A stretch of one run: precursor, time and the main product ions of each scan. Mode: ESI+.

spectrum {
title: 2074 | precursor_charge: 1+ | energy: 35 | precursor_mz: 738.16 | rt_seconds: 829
#MZ,intensity
275.05,213
275.89,225
287.32,88
294.04,140
305.89,242
334.78,95
364.78,179
394.91,999
395.81,580
436.41,140
456.19,264
484.77,128
485.90,354
514.96,189
515.74,112
566.11,303
575.03,898
575.99,296
616.74,168
658.43,85
719.46,97
737.81,168
}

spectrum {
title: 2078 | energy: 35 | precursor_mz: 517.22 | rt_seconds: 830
#MZ,intensity
179.16,553
192.95,412
294.94,125
327.15,168
370.65,96
381.11,161
388.84,570
389.49,999
399.47,523
416.75,233
481.23,236
482.23,293
485.66,553
487.61,376
499.22,265
500.40,292
501.61,599
}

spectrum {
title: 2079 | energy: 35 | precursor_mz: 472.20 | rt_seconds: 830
#MZ,intensity
216.04,237
245.23,445
305.96,628
338.46,136
341.22,315
358.05,387
365.14,417
382.30,74
415.25,416
431.27,290
437.22,168
442.58,693
454.37,999
455.17,413
}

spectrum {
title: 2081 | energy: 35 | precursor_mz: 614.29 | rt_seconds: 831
#MZ,intensity
271.97,205
362.13,92
433.97,338
443.22,999
452.17,371
524.40,31
}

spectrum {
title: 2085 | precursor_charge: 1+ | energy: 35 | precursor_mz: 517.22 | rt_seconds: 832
#MZ,intensity
175.05,273
177.16,94
197.33,143
207.13,182
248.64,118
260.05,137
268.40,270
273.38,133
276.23,263
283.10,118
294.49,210
301.07,302
325.47,134
334.29,121
345.25,110
371.46,214
389.49,376
397.18,82
420.43,196
430.98,132
460.37,237
499.16,999
}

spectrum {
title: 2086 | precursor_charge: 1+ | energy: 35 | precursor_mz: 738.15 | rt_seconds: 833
#MZ,intensity
229.09,147
231.96,314
233.18,151
263.10,190
275.11,413
294.13,397
306.11,128
395.01,999
395.98,350
413.78,248
456.20,269
514.96,358
540.00,288
557.58,249
558.46,216
574.93,765
576.00,744
590.42,188
664.77,218
677.15,195
719.17,239
737.94,145
}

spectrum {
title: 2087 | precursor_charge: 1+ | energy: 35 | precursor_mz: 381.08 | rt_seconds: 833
#MZ,intensity
145.00,57
155.04,51
166.27,57
200.94,826
202.01,554
218.98,999
220.03,868
230.32,96
249.23,103
259.05,36
270.20,47
297.86,61
310.34,34
346.24,217
363.55,68
364.33,269
372.20,48
}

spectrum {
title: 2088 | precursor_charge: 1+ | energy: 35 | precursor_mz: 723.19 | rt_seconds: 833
#MZ,intensity
203.98,326
218.14,85
219.32,151
238.05,90
358.21,531
359.17,360
360.45,150
361.17,350
380.85,104
390.20,999
440.64,934
470.49,155
472.37,170
490.50,70
550.00,228
553.13,203
561.17,815
571.00,316
669.54,488
688.43,474
}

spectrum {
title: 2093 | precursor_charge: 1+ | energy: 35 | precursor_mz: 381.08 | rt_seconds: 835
#MZ,intensity
200.89,999
218.84,746
236.24,85
265.93,58
285.20,44
326.16,60
363.19,114
}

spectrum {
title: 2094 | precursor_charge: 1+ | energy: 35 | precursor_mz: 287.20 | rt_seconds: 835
#MZ,intensity
143.97,999
}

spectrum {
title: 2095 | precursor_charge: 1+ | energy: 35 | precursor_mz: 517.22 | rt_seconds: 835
#MZ,intensity
222.24,154
226.30,125
239.13,132
240.03,393
242.21,213
257.27,200
274.06,157
298.26,127
325.50,194
345.14,651
353.36,134
367.28,223
389.34,999
397.14,235
402.43,124
454.34,160
457.21,122
469.43,163
481.40,371
486.84,293
499.52,374
500.26,120
}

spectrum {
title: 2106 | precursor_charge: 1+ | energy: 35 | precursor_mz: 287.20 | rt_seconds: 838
#MZ,intensity
143.99,999
}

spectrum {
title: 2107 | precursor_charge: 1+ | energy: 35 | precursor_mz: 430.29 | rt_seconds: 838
#MZ,intensity
144.01,34
287.12,999
}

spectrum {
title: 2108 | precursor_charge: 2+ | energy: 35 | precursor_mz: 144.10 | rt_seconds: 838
#MZ,intensity
57.83,318
83.25,40
83.86,999
97.92,150
98.89,75
101.04,30
101.98,258
116.05,39
128.05,60
}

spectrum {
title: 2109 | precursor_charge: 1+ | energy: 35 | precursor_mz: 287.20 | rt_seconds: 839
#MZ,intensity
144.00,999
144.97,901
270.15,42
}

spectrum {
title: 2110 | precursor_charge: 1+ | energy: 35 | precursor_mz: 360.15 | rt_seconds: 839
#MZ,intensity
163.16,91
180.13,58
186.10,59
197.80,61
219.09,49
220.08,116
227.97,113
233.37,85
234.10,178
244.19,70
245.18,110
258.90,189
270.17,138
276.61,67
288.59,144
307.04,150
314.26,64
324.23,198
324.95,905
332.39,85
342.27,999
343.08,382
}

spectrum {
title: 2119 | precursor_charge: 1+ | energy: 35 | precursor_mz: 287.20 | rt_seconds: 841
#MZ,intensity
143.98,999
}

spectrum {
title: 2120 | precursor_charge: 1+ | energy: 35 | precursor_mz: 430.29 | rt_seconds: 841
#MZ,intensity
287.12,999
}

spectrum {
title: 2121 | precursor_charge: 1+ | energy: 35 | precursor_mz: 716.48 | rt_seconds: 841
#MZ,intensity
287.11,190
381.20,293
389.45,56
485.09,915
494.63,196
524.30,108
530.15,183
537.41,102
573.12,999
584.39,360
597.28,345
}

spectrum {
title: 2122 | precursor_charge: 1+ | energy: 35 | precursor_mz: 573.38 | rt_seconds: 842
#MZ,intensity
308.10,232
340.42,249
411.11,584
412.15,500
430.25,999
444.33,384
467.42,158
554.92,336
556.44,401
}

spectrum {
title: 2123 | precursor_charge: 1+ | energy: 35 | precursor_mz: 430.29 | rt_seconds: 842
#MZ,intensity
287.12,999
288.14,192
}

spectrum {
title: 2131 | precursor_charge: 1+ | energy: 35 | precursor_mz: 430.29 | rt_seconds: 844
#MZ,intensity
144.11,33
287.13,999
}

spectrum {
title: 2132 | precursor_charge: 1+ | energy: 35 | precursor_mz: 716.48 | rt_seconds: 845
#MZ,intensity
287.24,151
428.36,154
434.48,352
445.21,281
452.09,544
483.36,76
485.28,679
494.26,999
521.09,108
540.48,123
573.26,782
584.28,698
707.29,851
}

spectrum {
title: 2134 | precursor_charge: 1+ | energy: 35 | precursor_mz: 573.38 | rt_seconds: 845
#MZ,intensity
254.31,66
267.34,140
287.37,104
306.95,454
382.93,53
393.10,195
411.13,999
416.91,40
430.01,134
442.07,53
476.46,294
492.00,162
493.05,83
532.62,206
537.45,296
555.33,162
556.21,199
557.64,62
}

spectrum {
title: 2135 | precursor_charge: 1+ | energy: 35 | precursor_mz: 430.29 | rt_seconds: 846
#MZ,intensity
144.09,52
287.17,526
288.15,999
}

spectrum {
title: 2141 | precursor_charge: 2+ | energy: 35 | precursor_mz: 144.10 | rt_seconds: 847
#MZ,intensity
57.89,581
83.99,999
98.01,98
98.88,111
101.94,310
115.97,67
127.99,55
}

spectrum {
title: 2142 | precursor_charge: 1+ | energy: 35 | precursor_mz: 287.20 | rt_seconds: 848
#MZ,intensity
143.99,999
144.97,922
}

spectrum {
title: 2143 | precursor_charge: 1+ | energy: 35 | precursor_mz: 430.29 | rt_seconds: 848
#MZ,intensity
144.05,232
287.34,87
288.19,999
413.28,38
421.84,35
}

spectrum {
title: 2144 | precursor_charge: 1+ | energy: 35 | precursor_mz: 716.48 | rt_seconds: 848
#MZ,intensity
344.24,145
356.04,73
362.29,147
372.04,59
373.89,123
381.12,59
453.53,86
456.28,72
482.41,59
490.21,292
494.23,120
536.21,63
539.77,75
541.91,88
555.18,153
573.39,999
584.41,171
638.16,120
680.54,120
683.75,74
698.35,159
699.66,119
}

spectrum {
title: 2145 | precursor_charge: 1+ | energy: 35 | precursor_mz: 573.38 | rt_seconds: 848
#MZ,intensity
219.11,645
231.06,101
244.24,110
277.01,148
306.84,284
315.26,102
325.21,155
343.17,276
381.11,98
393.12,126
396.95,653
404.95,91
408.89,87
410.97,659
429.81,285
436.06,151
440.30,108
444.39,124
458.33,170
513.13,149
555.24,999
556.45,126
}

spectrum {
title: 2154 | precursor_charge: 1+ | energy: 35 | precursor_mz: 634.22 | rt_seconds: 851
#MZ,intensity
192.89,47
236.90,48
254.92,110
282.99,116
301.00,368
318.97,380
336.94,999
354.64,35
454.18,51
471.99,170
481.06,42
498.90,83
}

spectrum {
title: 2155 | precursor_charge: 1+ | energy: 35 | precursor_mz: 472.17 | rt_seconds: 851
#MZ,intensity
192.95,56
276.04,42
319.05,157
337.09,999
427.87,33
453.41,109
454.19,410
}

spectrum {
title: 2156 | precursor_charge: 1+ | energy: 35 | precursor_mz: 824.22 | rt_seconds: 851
#MZ,intensity
308.11,998
432.08,67
435.25,37
559.05,191
570.89,105
633.30,82
674.20,72
678.42,245
692.43,69
709.85,67
719.15,144
788.29,145
806.22,999
}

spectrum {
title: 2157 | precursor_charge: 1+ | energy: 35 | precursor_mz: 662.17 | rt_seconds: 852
#MZ,intensity
322.91,220
332.25,288
343.10,186
344.52,326
349.34,563
358.23,331
370.71,295
425.51,295
428.81,185
457.76,348
461.32,179
482.28,166
499.34,213
529.40,206
533.52,256
534.68,172
580.98,469
599.31,178
625.71,308
643.36,637
644.45,999
645.20,400
}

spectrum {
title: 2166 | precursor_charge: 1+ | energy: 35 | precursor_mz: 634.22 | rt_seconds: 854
#MZ,intensity
192.83,49
236.96,54
254.94,92
272.99,40
282.82,120
301.04,288
318.50,61
319.12,310
336.95,999
354.85,35
454.04,106
471.98,184
480.91,33
498.89,90
}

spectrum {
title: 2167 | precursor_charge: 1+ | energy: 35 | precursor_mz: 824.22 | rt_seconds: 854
#MZ,intensity
308.07,428
482.11,280
640.40,999
647.77,298
676.25,202
698.52,250
806.26,868
}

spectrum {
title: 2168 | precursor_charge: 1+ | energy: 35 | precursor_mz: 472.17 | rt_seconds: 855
#MZ,intensity
193.09,44
274.14,48
294.85,36
300.92,34
310.02,61
319.13,238
336.46,66
337.08,999
338.38,38
389.37,49
428.43,45
436.06,36
454.07,609
455.02,58
}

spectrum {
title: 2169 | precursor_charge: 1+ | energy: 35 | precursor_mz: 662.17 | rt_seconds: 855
#MZ,intensity
207.24,101
245.11,137
295.32,107
307.21,95
417.31,186
420.08,116
430.03,127
446.09,118
462.56,81
478.53,110
511.27,81
516.45,108
518.44,183
520.49,92
529.55,239
546.29,114
555.93,123
613.22,93
626.24,265
633.39,84
643.79,999
644.57,319
}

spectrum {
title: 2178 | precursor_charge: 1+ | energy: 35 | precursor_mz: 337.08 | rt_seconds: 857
#MZ,intensity
96.85,36
126.86,197
128.94,32
144.94,107
146.93,69
174.26,56
174.97,188
192.92,251
254.89,45
273.00,105
282.95,70
290.92,154
300.34,33
300.95,249
318.99,999
}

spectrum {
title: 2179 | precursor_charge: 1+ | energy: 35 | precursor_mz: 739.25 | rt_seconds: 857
#MZ,intensity
242.90,184
277.04,184
284.77,242
322.64,375
336.99,546
385.26,192
397.04,999
456.92,271
474.85,198
487.11,530
517.05,475
522.18,224
539.12,295
558.79,368
567.66,231
576.32,227
577.08,695
592.46,206
600.17,174
606.24,210
615.83,142
719.95,389
}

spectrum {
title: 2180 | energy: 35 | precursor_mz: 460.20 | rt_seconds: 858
#MZ,intensity
162.99,194
200.80,72
229.35,84
244.00,64
246.23,178
248.18,76
260.22,201
271.07,66
279.97,999
288.89,236
297.91,765
305.53,99
306.93,149
313.16,167
314.26,125
324.90,508
337.39,73
416.24,86
441.57,144
442.31,438
443.27,255
447.80,107
}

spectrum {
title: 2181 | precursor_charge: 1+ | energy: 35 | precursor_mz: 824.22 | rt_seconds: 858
#MZ,intensity
308.21,217
333.20,130
427.26,38
481.18,38
492.31,67
518.32,56
539.90,80
615.19,58
622.67,47
641.60,98
649.93,429
672.27,75
690.46,58
691.15,212
692.43,231
694.11,40
787.12,113
788.31,304
805.30,999
806.39,145
824.05,107
}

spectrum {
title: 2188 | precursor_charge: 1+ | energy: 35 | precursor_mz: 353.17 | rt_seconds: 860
#MZ,intensity
148.02,104
159.97,536
191.03,573
310.13,519
322.13,999
}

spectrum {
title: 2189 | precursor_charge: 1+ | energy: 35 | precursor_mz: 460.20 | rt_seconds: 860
#MZ,intensity
144.88,196
162.96,176
243.59,71
246.15,69
260.39,183
280.07,518
288.01,66
289.09,233
296.78,86
297.93,999
306.91,223
324.90,412
337.06,74
345.42,150
356.25,58
388.46,61
417.46,72
424.35,64
441.44,217
442.36,330
443.38,113
451.72,63
}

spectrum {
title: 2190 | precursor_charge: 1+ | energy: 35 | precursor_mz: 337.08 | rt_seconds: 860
#MZ,intensity
96.92,43
126.87,238
128.96,64
144.91,109
146.94,76
174.12,151
174.99,162
192.93,310
255.05,44
272.94,84
282.88,91
290.35,33
291.03,151
300.36,40
301.01,254
318.98,999
}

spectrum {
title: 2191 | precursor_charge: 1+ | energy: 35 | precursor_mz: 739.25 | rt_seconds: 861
#MZ,intensity
277.10,210
281.02,122
284.89,225
310.17,138
323.31,112
337.00,91
353.27,145
397.00,999
417.23,92
418.70,95
431.22,92
456.73,434
486.85,247
501.14,91
516.84,755
558.02,93
558.88,582
560.94,85
567.47,290
576.27,159
576.98,870
643.81,112
}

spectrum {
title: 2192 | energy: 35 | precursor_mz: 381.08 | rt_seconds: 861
#MZ,intensity
200.98,999
218.26,151
218.96,677
246.02,44
252.07,78
261.31,63
278.47,46
290.01,61
293.14,72
310.04,61
314.09,53
327.56,78
332.29,82
337.15,322
338.42,77
343.05,87
343.83,61
362.20,183
363.07,243
368.93,79
371.58,132
372.62,122
}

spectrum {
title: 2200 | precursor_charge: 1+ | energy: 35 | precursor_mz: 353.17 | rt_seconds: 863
#MZ,intensity
148.02,120
159.96,549
191.02,626
310.16,572
322.12,999
}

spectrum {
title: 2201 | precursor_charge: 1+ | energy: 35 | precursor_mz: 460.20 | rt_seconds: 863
#MZ,intensity
126.74,64
144.87,97
162.89,77
201.13,75
208.79,86
270.75,70
280.08,719
288.56,167
289.30,78
297.78,999
313.29,139
324.92,687
331.61,81
343.08,71
353.11,82
367.88,97
370.61,81
394.04,99
415.42,68
424.20,75
442.27,512
443.25,183
}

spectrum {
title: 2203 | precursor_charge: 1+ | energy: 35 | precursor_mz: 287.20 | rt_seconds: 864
#MZ,intensity
143.98,999
}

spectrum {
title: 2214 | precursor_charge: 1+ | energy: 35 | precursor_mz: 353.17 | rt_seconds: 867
#MZ,intensity
147.99,103
160.07,535
191.01,613
310.11,561
322.10,999
}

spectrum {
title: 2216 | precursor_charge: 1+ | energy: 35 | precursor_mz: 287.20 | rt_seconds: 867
#MZ,intensity
143.99,999
}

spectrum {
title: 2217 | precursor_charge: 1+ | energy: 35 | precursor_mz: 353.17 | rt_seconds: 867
#MZ,intensity
148.10,60
149.06,49
160.00,259
161.00,297
190.97,228
192.01,386
310.38,122
311.17,403
322.11,96
323.17,999
}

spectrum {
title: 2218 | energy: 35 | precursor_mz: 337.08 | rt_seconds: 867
#MZ,intensity
126.77,194
144.87,140
146.94,109
172.96,36
174.15,298
174.98,192
192.81,274
210.01,86
210.96,30
216.96,37
246.85,105
255.02,65
272.34,42
273.14,48
276.20,54
283.03,65
290.87,219
300.92,271
318.37,315
319.08,999
327.59,35
328.28,46
}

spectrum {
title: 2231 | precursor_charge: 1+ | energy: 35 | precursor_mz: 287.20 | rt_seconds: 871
#MZ,intensity
144.01,999
}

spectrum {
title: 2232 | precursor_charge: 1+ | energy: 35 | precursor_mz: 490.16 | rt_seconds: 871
#MZ,intensity
147.99,812
199.09,112
230.02,78
244.21,119
260.16,91
327.33,130
329.29,207
339.28,101
340.29,161
342.96,86
353.26,89
357.24,559
358.23,330
361.12,136
375.32,164
442.38,127
454.39,197
455.12,91
471.39,205
472.47,999
473.41,535
481.44,119
}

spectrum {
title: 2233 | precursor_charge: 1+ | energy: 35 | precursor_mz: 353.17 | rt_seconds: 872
#MZ,intensity
147.92,65
149.04,61
159.97,275
161.07,350
190.99,281
192.08,428
273.17,38
310.26,109
311.20,505
322.29,143
323.15,999
}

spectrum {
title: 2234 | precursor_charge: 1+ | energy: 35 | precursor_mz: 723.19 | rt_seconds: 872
#MZ,intensity
229.01,66
241.26,173
269.34,175
359.21,323
380.84,985
400.33,344
415.56,180
426.20,527
441.29,128
456.95,307
558.97,278
560.08,345
560.77,646
565.34,818
589.36,173
616.95,494
632.88,332
663.34,119
704.30,197
705.25,999
}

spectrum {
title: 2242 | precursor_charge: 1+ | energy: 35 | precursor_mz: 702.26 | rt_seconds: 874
#MZ,intensity
299.21,196
341.34,205
358.23,530
362.24,408
386.35,512
438.08,593
449.82,512
467.08,676
469.69,922
474.40,135
485.68,140
501.44,256
521.40,151
530.60,999
539.25,256
568.84,238
580.12,279
644.88,147
657.29,647
665.19,349
673.54,209
684.16,758
}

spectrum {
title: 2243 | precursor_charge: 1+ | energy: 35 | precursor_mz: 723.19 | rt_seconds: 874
#MZ,intensity
311.13,420
324.76,167
360.90,999
378.09,414
428.14,127
436.05,223
453.07,245
455.89,205
487.17,197
500.73,333
509.26,244
542.12,153
552.24,625
560.18,500
579.12,165
617.23,129
643.39,277
647.42,992
678.17,274
679.25,394
687.33,287
704.41,213
}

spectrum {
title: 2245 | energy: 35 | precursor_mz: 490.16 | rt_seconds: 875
#MZ,intensity
147.90,666
156.87,108
227.08,244
244.02,181
247.29,86
295.45,75
322.41,82
325.00,127
327.26,229
328.17,101
329.22,89
340.22,114
357.23,322
358.33,235
371.26,180
374.31,80
375.37,493
430.40,106
431.38,74
454.22,144
472.36,999
473.27,451
}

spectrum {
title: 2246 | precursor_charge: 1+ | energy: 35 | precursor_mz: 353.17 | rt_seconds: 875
#MZ,intensity
148.00,71
148.98,51
159.97,268
160.97,323
190.98,292
192.10,453
273.17,32
310.30,102
311.22,524
322.25,147
323.15,999
}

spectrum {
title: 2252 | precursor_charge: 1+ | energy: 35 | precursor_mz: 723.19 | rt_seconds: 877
#MZ,intensity
207.35,746
244.92,222
265.00,332
333.48,669
355.41,828
377.41,504
416.93,660
429.35,573
440.96,449
470.96,267
531.08,380
543.19,491
561.19,999
585.08,637
589.16,270
602.21,267
618.93,575
625.29,279
633.20,246
635.72,523
704.32,724
706.32,418
}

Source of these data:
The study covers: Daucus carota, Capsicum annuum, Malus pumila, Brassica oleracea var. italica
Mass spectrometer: LTQ-FT (Thermo Fisher Scientific)
This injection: tissue: peeled fruit; isolate: KDRI2022_SE62_KP010; organism: Citrus unshiu
Data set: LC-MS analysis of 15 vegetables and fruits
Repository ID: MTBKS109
